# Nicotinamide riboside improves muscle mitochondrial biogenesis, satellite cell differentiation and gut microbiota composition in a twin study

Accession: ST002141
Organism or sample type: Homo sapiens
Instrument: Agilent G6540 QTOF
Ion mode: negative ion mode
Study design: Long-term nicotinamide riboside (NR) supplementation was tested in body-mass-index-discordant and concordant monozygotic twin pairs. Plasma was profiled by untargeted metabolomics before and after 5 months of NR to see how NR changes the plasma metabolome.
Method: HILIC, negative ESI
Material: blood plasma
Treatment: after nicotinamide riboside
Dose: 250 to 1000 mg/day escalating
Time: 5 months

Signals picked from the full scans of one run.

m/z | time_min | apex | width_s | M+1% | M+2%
318.989 | 1.54 | 1.2e3 | 3 | - | -
324.991 | 1.56 | 1.5e3 | 13 | - | -
357.056 | 1.57 | 5.0e3 | 3 | - | -
243.063 | 1.57 | 3.4e3 | 3 | - | -
333.094 | 1.57 | 2.7e3 | 3 | - | -
279.038 | 1.57 | 1.6e3 | 3 | - | -
350.992 | 1.57 | 1.5e3 | 21 | - | -
440.996 | 1.57 | 1.5e3 | 36 | - | -
289.068 | 1.58 | 2.2e3 | 3 | - | -
294.986 | 1.62 | 1.5e3 | 12 | - | -
356.996 | 1.65 | 1.4e3 | 62 | - | -
338.995 | 1.68 | 1.3e3 | 10 | - | -
524.278 | 1.82 | 2.9e3 | 4 | 32 | -
500.279 | 1.85 | 3.0e3 | 4 | - | -
185.032 | 1.85 | 1.4e3 | 12 | - | -
432.995 | 1.87 | 1.3e3 | 20 | - | -
480.309 | 1.88 | 1.4e3 | 3 | - | -
228.038 | 1.90 | 1.5e3 | 16 | - | -
476.278 | 1.97 | 3.4e3 | 4 | 32 | -
263.103 | 1.98 | 2.3e3 | 4 | - | -
452.278 | 2.01 | 1.6e3 | 4 | - | -
423.001 | 2.04 | 1.3e3 | 13 | - | -
542.999 | 2.04 | 1.3e3 | 14 | - | -
182.032 | 2.11 | 2.2e3 | 4 | - | -
502.997 | 2.19 | 1.3e3 | 82 | - | -
326.991 | 2.23 | 1.4e3 | 10 | - | -
341.000 | 2.29 | 1.3e3 | 18 | - | -
318.987 | 2.31 | 1.6e3 | 40 | - | -
374.991 | 2.31 | 1.2e3 | 29 | - | -
454.996 | 2.40 | 1.3e3 | 11 | - | -
450.990 | 2.45 | 1.3e3 | 11 | - | -
294.986 | 2.46 | 1.3e3 | 36 | - | -
314.991 | 2.49 | 1.3e3 | 39 | - | -
482.996 | 2.49 | 1.3e3 | 29 | - | -
326.991 | 2.50 | 1.6e3 | 49 | - | -
209.067 | 2.51 | 6.8e3 | 4 | - | -
199.038 | 2.51 | 2.5e3 | 4 | - | -
390.997 | 2.51 | 1.7e3 | 6 | - | -
423.002 | 2.51 | 1.4e3 | 17 | - | -
268.987 | 2.59 | 1.4e3 | 21 | - | -
228.038 | 2.59 | 1.4e3 | 18 | - | -
454.999 | 2.65 | 1.4e3 | 10 | - | -
374.991 | 2.69 | 1.5e3 | 22 | - | -
264.993 | 2.79 | 1.8e3 | 46 | - | -
324.993 | 2.79 | 1.3e3 | 31 | - | -
391.002 | 2.83 | 1.5e3 | 4 | - | -
418.993 | 2.83 | 1.4e3 | 31 | - | -
276.993 | 2.86 | 2.0e3 | 23 | - | -
268.988 | 2.86 | 1.3e3 | 4 | - | -
404.995 | 2.90 | 1.4e3 | 11 | - | -
344.984 | 2.91 | 1.3e3 | 4 | - | -
356.996 | 2.97 | 1.5e3 | 32 | - | -
264.992 | 3.04 | 1.7e3 | 13 | - | -
374.990 | 3.04 | 1.3e3 | 23 | - | -
248.961 | 3.06 | 1.4e3 | 12 | - | -
244.987 | 3.09 | 1.3e3 | 8 | - | -
196.948 | 3.15 | 1.3e3 | 4 | - | -
800.651 | 3.17 | 2.4e3 | 5 | - | -
632.728 | 3.17 | 2.4e3 | 6 | - | -
802.648 | 3.17 | 1.9e3 | 5 | - | -
716.690 | 3.17 | 1.9e3 | 5 | 17 | 80
968.572 | 3.17 | 1.5e3 | 5 | 59 | 86
634.727 | 3.17 | 1.4e3 | 5 | - | -
550.764 | 3.17 | 1.3e3 | 6 | - | -
548.766 | 3.18 | 2.8e3 | 6 | - | -
884.612 | 3.18 | 2.4e3 | 5 | 38 | 76
1052.537 | 3.18 | 1.5e3 | 5 | 50 | 83
298.882 | 3.20 | 1.4e3 | 6 | - | -
296.883 | 3.21 | 4.2e3 | 6 | - | -
380.845 | 3.21 | 3.1e3 | 6 | - | -
212.921 | 3.21 | 2.0e3 | 5 | - | -
464.806 | 3.21 | 1.9e3 | 6 | - | -
128.960 | 3.22 | 2.7e4 | 5 | 4 | 7
118.931 | 3.24 | 1.9e3 | 3 | - | -
68.996 | 3.26 | 1.6e3 | 3 | - | -
134.865 | 3.27 | 1.3e3 | 4 | - | -
1004.083 | 3.28 | 1.8e3 | 4 | - | -
1006.077 | 3.28 | 1.4e3 | 4 | - | -
1002.086 | 3.28 | 1.3e3 | 4 | - | -
108.902 | 3.29 | 6.2e3 | 12 | - | -
112.896 | 3.34 | 1.3e3 | 11 | - | -
955.975 | 3.37 | 1.4e3 | 12 | - | -
110.899 | 3.38 | 5.0e3 | 12 | - | -
440.996 | 3.38 | 1.4e3 | 62 | - | -
258.765 | 3.39 | 1.8e3 | 10 | - | -
384.995 | 3.39 | 1.5e3 | 30 | - | -
332.697 | 3.39 | 1.3e3 | 14 | - | -
376.989 | 3.39 | 1.2e3 | 12 | - | -
314.991 | 3.40 | 1.7e3 | 7 | - | -
522.999 | 3.40 | 1.3e3 | 10 | - | -
94.925 | 3.41 | 2.4e3 | 8 | - | -
572.997 | 3.41 | 1.4e3 | 29 | - | -
132.868 | 3.41 | 1.3e3 | 12 | - | -
417.000 | 3.41 | 1.3e3 | 9 | - | -
92.928 | 3.42 | 3.3e3 | 6 | - | -
134.865 | 3.42 | 1.7e3 | 11 | - | -
418.994 | 3.43 | 1.3e3 | 18 | - | -
334.992 | 3.43 | 1.3e3 | 17 | - | -
490.995 | 3.43 | 1.3e3 | 17 | - | -
604.999 | 3.44 | 1.5e3 | 6 | - | -
